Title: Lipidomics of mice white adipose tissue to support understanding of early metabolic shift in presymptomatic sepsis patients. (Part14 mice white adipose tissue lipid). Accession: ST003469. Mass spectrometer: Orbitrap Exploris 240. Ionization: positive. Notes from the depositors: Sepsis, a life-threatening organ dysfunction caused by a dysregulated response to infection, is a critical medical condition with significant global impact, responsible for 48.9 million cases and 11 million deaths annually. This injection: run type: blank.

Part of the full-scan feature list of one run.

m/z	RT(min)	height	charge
523.325	0.58	4.9e4	-
554.855	0.58	4.8e4	-
272.185	0.58	4.8e4	-
333.215	0.59	2.2e5	1
311.233	0.59	1.3e5	-
231.120	0.59	1.2e5	-
261.112	0.59	1.2e5	-
297.217	0.59	8.8e4	-
486.867	0.59	7.9e4	-
275.147	0.59	7.4e4	-
229.104	0.59	4.8e4	-
325.249	0.61	1.8e5	-
225.110	0.61	1.4e5	-
220.935	0.61	1.3e5	-
245.136	0.61	8.6e4	-
223.094	0.61	6.7e4	-
307.893	0.61	6.0e4	-
283.153	0.61	5.9e4	-
269.137	0.61	5.3e4	-
227.128	0.61	4.9e4	-
367.238	0.62	1.8e5	1
271.152	0.62	1.7e5	-
262.219	0.62	1.5e5	-
418.880	0.62	1.3e5	-
339.264	0.62	8.9e4	-
304.895	0.62	7.6e4	-
287.147	0.62	7.5e4	-
249.170	0.62	7.2e4	-
301.142	0.62	6.8e4	-
321.131	0.62	6.7e4	-
279.159	0.62	6.7e4	-
466.175	0.62	6.7e4	-
255.158	0.62	5.9e4	-
321.168	0.62	5.2e4	-
295.153	0.62	5.1e4	-
228.232	0.62	5.1e4	-
362.866	0.62	4.8e4	-
324.238	0.63	1.4e5	-
289.201	0.63	1.2e5	-
231.159	0.63	9.9e4	-
557.348	0.63	9.9e4	-
535.335	0.63	9.8e4	-
579.361	0.63	7.8e4	-
353.280	0.63	6.6e4	-
223.132	0.63	6.4e4	-
277.142	0.63	6.3e4	-
491.810	0.63	5.2e4	-
246.206	0.63	5.0e4	-
334.915	0.63	4.9e4	-
281.174	0.64	9.0e4	-
469.393	0.64	6.4e4	-
587.868	0.64	6.3e4	-
267.158	0.64	6.0e4	-
279.180	0.64	5.9e4	-
480.850	0.64	5.9e4	-
513.823	0.64	5.7e4	-
265.142	0.64	4.7e4	-
382.259	0.64	4.7e4	-
264.232	0.65	9.3e4	-
263.164	0.65	7.2e4	-
225.148	0.65	7.2e4	-
344.243	0.65	6.2e4	-
227.164	0.65	5.9e4	-
211.133	0.65	5.9e4	-
326.253	0.65	5.0e4	-
293.196	0.65	4.9e4	-
291.158	0.65	4.8e4	-
384.296	0.66	2.0e5	1
207.159	0.66	8.6e4	-
389.251	0.66	6.6e4	-
367.296	0.66	5.6e4	-
356.279	0.66	5.5e4	-
244.191	0.66	5.1e4	-
265.201	0.67	9.1e4	-
283.190	0.67	8.4e4	-
265.180	0.67	7.1e4	-
291.195	0.67	6.7e4	-
248.222	0.67	5.9e4	-
328.248	0.67	5.1e4	-
653.908	0.67	4.8e4	-
372.274	0.67	4.7e4	-
498.364	0.68	1.6e5	1
323.243	0.68	9.8e4	-
340.269	0.68	7.0e4	-
381.311	0.68	6.8e4	-
239.164	0.68	6.8e4	-
425.311	0.68	6.7e4	-
211.169	0.68	5.3e4	-
306.264	0.69	1.8e5	-
500.380	0.69	1.8e5	-
250.178	0.69	1.4e5	-
412.290	0.69	6.6e4	-
307.189	0.69	6.3e4	-
288.234	0.70	8.7e4	-
426.306	0.70	7.5e4	-
313.097	0.70	7.2e4	-
470.332	0.70	6.6e4	-
237.148	0.70	5.7e4	-
556.406	0.70	5.6e4	1
216.232	0.70	5.1e4	-
558.422	0.71	1.9e5	1
398.311	0.71	1.1e5	-
209.154	0.71	5.0e4	-
260.258	0.73	1.1e5	-
330.264	0.73	8.3e4	-
285.206	0.73	7.6e4	-
219.138	0.73	7.1e4	-
484.348	0.73	6.6e4	-
237.185	0.73	5.4e4	-
414.285	0.73	5.3e4	-
528.374	0.73	4.7e4	-
260.222	0.74	2.2e5	1
456.353	0.74	1.2e5	-
306.290	0.74	5.3e4	-
432.238	0.75	1.5e5	1
223.169	0.75	6.7e4	-
475.289	0.75	6.5e4	-
213.147	0.75	6.3e4	-
617.466	0.75	5.9e4	-
542.390	0.75	5.0e4	-
293.232	0.76	1.1e5	-
276.253	0.76	7.6e4	-
474.285	0.78	2.3e5	-
416.215	0.78	2.1e5	-
343.295	0.78	1.5e5	-
318.282	0.78	1.3e5	-
249.185	0.78	1.1e5	-
251.200	0.78	7.6e4	-
674.504	0.78	5.4e4	-
355.070	0.79	2.2e5	1
437.194	0.79	1.8e5	1
387.193	0.79	1.7e5	-
453.167	0.79	1.1e5	-
351.274	0.79	8.3e4	-
368.301	0.79	8.0e4	-
293.211	0.79	6.5e4	-
279.232	0.79	5.2e4	-
477.803	0.79	4.7e4	-
732.546	0.80	7.5e4	-
639.397	0.80	4.9e4	2
269.211	0.81	1.0e5	-
302.269	0.81	9.6e4	-
601.374	0.81	6.5e4	-
358.295	0.81	6.4e4	-
364.342	0.81	6.2e4	-
256.300	0.81	5.5e4	-
499.817	0.82	8.3e4	-
313.237	0.82	7.4e4	-
214.253	0.82	6.5e4	-
424.326	0.82	4.7e4	-
426.342	0.84	1.8e5	1
203.086	0.84	1.0e5	-
442.271	0.84	8.5e4	-
375.322	0.84	8.0e4	-
595.372	0.84	7.0e4	-
315.269	0.84	6.9e4	-
384.311	0.84	5.6e4	-
283.226	0.84	5.0e4	-
551.345	0.84	4.8e4	2
316.284	0.85	8.7e4	-
242.248	0.85	6.6e4	-
311.222	0.85	6.4e4	-
478.322	0.91	1.0e5	-
277.216	0.91	7.6e4	-
342.300	0.91	4.9e4	-
381.254	0.92	1.4e5	1
542.427	0.94	6.3e4	-
447.100	0.95	1.0e5	1
510.168	0.96	8.9e4	1
297.242	0.96	8.7e4	-
358.201	0.96	7.4e4	-
313.143	0.96	7.0e4	-
335.126	0.96	6.2e4	-
347.212	0.96	5.3e4	-
344.875	0.97	4.7e4	-
429.089	0.98	8.1e4	-
301.249	0.99	1.5e5	1
302.269	1.00	7.6e4	-
219.174	1.00	5.5e4	-
434.311	1.00	5.0e4	-
279.159	1.01	5.9e4	-
271.227	1.01	5.6e4	-
253.180	1.02	1.7e5	-
255.944	1.02	1.1e5	-
301.141	1.02	8.3e4	1
444.332	1.05	4.8e4	-
588.224	1.06	5.3e4	-
299.078	1.07	1.9e5	1
225.043	1.07	1.8e5	-
300.062	1.07	1.3e5	-
224.063	1.07	1.3e5	-
355.070	1.07	1.3e5	1
225.061	1.07	1.1e5	-
301.058	1.07	9.8e4	-
227.022	1.07	6.6e4	-
325.228	1.07	5.1e4	-
272.295	1.08	4.8e4	-
288.253	1.09	5.1e4	-
316.321	1.11	1.2e5	-
300.290	1.15	9.4e4	-
482.324	1.16	1.0e5	1
232.928	1.17	1.2e5	-
286.274	1.18	5.0e4	-
539.128	1.19	5.8e4	1
332.316	1.20	8.5e4	-
521.118	1.23	1.4e5	1
326.378	1.23	5.4e4	-
584.187	1.24	7.6e4	1
556.154	1.24	7.2e4	1
688.521	1.28	6.5e4	1
284.331	1.29	1.8e5	1
272.258	1.29	9.9e4	1
297.242	1.29	9.7e4	-
652.415	1.29	9.0e4	-
330.337	1.29	5.7e4	-
314.269	1.29	5.2e4	-
632.154	1.30	5.8e4	1
341.305	1.30	5.7e4	-
207.174	1.32	1.3e5	-
299.258	1.32	8.2e4	1
295.227	1.32	4.9e4	-
329.280	1.33	7.4e4	-
580.361	1.34	9.2e4	1
496.340	1.35	1.0e5	1
251.047	1.38	9.0e4	-
571.429	1.39	4.8e4	-
551.381	1.41	1.8e5	1
613.352	1.41	7.0e4	-
598.222	1.41	5.6e4	-
355.070	1.42	2.1e5	1
281.051	1.42	2.1e5	-
522.204	1.42	1.9e5	1
224.063	1.42	1.8e5	-
225.043	1.42	1.6e5	-
604.363	1.42	1.6e5	1
225.060	1.42	1.3e5	-
531.274	1.42	1.0e5	-
372.347	1.42	8.3e4	-
429.089	1.42	7.4e4	1
230.890	1.42	6.5e4	-
227.022	1.42	5.8e4	-
734.526	1.42	5.5e4	-
594.377	1.42	5.3e4	-
494.173	1.44	6.1e4	-
242.284	1.45	1.2e5	-
549.149	1.45	6.8e4	1
550.446	1.45	6.4e4	-
428.373	1.48	1.4e5	1
271.916	1.49	5.6e4	-
363.310	1.50	7.8e4	-
219.174	1.53	4.9e4	-
659.481	1.55	6.1e4	-
617.886	1.55	4.8e4	-
236.168	1.56	8.5e4	-
593.943	1.56	7.4e4	-
695.358	1.56	7.2e4	-
319.284	1.56	7.1e4	-
846.478	1.56	4.7e4	-
724.410	1.57	2.1e5	1
675.262	1.57	1.9e5	1
668.347	1.57	1.8e5	1
513.322	1.57	9.5e4	2
584.359	1.57	5.1e4	-
214.918	1.58	2.2e5	-
595.137	1.58	9.5e4	-
819.460	1.58	8.9e4	-
412.863	1.58	7.7e4	-
596.138	1.58	6.9e4	-
391.342	1.58	6.5e4	-
761.356	1.58	6.2e4	-
638.273	1.58	5.1e4	-
703.507	1.58	5.1e4	2
248.901	1.58	5.1e4	-
358.980	1.58	4.7e4	-
565.854	1.59	8.2e4	-
298.877	1.59	7.6e4	-
491.810	1.60	4.9e4	-
286.274	1.62	7.3e4	-
613.146	1.64	5.3e4	1
205.159	1.65	6.5e4	-
220.183	1.66	1.1e5	-
630.172	1.73	9.6e4	-
631.173	1.73	6.3e4	1
650.439	1.74	7.3e4	1
407.256	1.77	4.9e4	-
498.356	1.80	6.0e4	1
706.173	1.84	6.5e4	1
357.311	1.88	1.4e5	-
270.279	1.91	5.1e4	-
369.384	1.91	4.7e4	-
524.372	1.92	5.0e4	-
568.192	2.00	5.6e4	-
298.347	2.01	2.2e5	1
575.105	2.01	1.9e5	1
559.131	2.01	1.2e5	1
400.378	2.01	7.9e4	-
225.043	2.02	5.8e4	-
415.237	2.18	5.5e4	-
355.070	2.23	1.2e5	1
710.431	2.23	9.3e4	1
228.196	2.23	7.4e4	-
459.416	2.23	6.3e4	1
704.191	2.36	1.5e5	1
654.332	2.39	1.4e5	1
710.394	2.39	1.0e5	1
682.364	2.39	5.1e4	1
459.416	2.45	5.4e4	-
431.384	2.45	4.8e4	-
704.191	2.51	9.3e4	1
469.082	2.60	6.4e4	-
447.099	2.60	5.2e4	-
429.089	2.60	5.0e4	1
520.363	2.63	8.9e4	1
219.174	2.63	6.6e4	-
548.394	2.63	5.0e4	-
576.427	2.65	6.1e4	1
781.192	2.66	4.9e4	1
780.191	2.67	5.5e4	-
272.876	2.92	6.0e4	-
670.242	2.93	1.4e5	1
224.063	2.93	7.3e4	-
389.112	2.93	7.2e4	-
593.158	2.94	1.7e5	1
649.124	2.94	1.1e5	1
688.161	2.94	6.5e4	1
225.061	2.94	5.9e4	-
355.070	2.95	1.2e5	1
732.225	2.99	7.5e4	1
631.895	3.08	4.8e4	-
443.268	3.16	7.6e4	-
798.701	3.16	5.6e4	-
487.447	3.16	4.7e4	-
731.536	3.18	5.3e4	-
1034.679	3.18	4.7e4	-
301.142	3.20	4.7e4	-
595.372	3.21	6.0e4	-
840.127	3.22	6.7e4	-
549.918	3.23	5.8e4	-
996.605	3.24	7.2e4	-
550.236	3.24	5.3e4	-
595.874	3.24	4.8e4	-
391.284	3.25	9.4e4	-
464.374	3.26	8.8e4	1
413.266	3.26	7.7e4	-
598.453	3.27	7.6e4	-
778.211	3.28	2.0e5	1
659.482	3.28	7.9e4	2
869.148	3.31	6.8e4	-
313.321	3.31	5.4e4	-
865.529	3.31	4.8e4	-
702.538	3.32	7.7e4	-
897.667	3.32	7.3e4	-
694.522	3.32	6.3e4	-
746.563	3.32	4.9e4	-
453.398	3.32	4.7e4	-
953.582	3.34	5.0e4	-
955.710	3.36	7.6e4	2
782.085	3.36	6.9e4	-
926.689	3.36	6.8e4	2
585.443	3.36	6.1e4	-
703.507	3.36	6.0e4	2
636.479	3.36	4.7e4	2
566.176	3.37	7.0e4	-
724.044	3.37	5.9e4	2
665.500	3.37	5.7e4	-
281.051	3.39	1.1e5	-
810.605	3.39	8.3e4	1
300.061	3.39	7.9e4	-
752.563	3.39	7.7e4	-
542.141	3.39	7.4e4	-
598.111	3.39	7.2e4	-
543.100	3.39	7.1e4	1
623.804	3.39	6.5e4	-
301.058	3.39	6.0e4	-
503.107	3.39	5.9e4	-
790.589	3.39	5.6e4	-
672.526	3.39	5.4e4	-
559.074	3.40	1.3e5	1
778.210	3.40	1.3e5	1
225.043	3.40	7.9e4	-
868.647	3.40	6.4e4	-
984.730	3.40	6.3e4	-
599.112	3.40	5.2e4	-
839.626	3.41	8.2e4	-
695.023	3.41	5.7e4	-
710.394	3.41	5.0e4	-
1014.253	3.42	7.2e4	-
686.506	3.42	5.4e4	-
518.370	3.42	5.1e4	-
643.485	3.44	9.5e4	-
478.178	3.44	8.1e4	-
497.424	3.44	4.9e4	-
781.584	3.45	7.2e4	-
811.106	3.45	6.6e4	-
701.862	3.46	8.4e4	-
1042.772	3.46	5.7e4	-
390.401	3.47	5.0e4	-
643.820	3.48	5.0e4	-
674.288	3.50	1.7e5	1
747.377	3.50	1.1e5	1
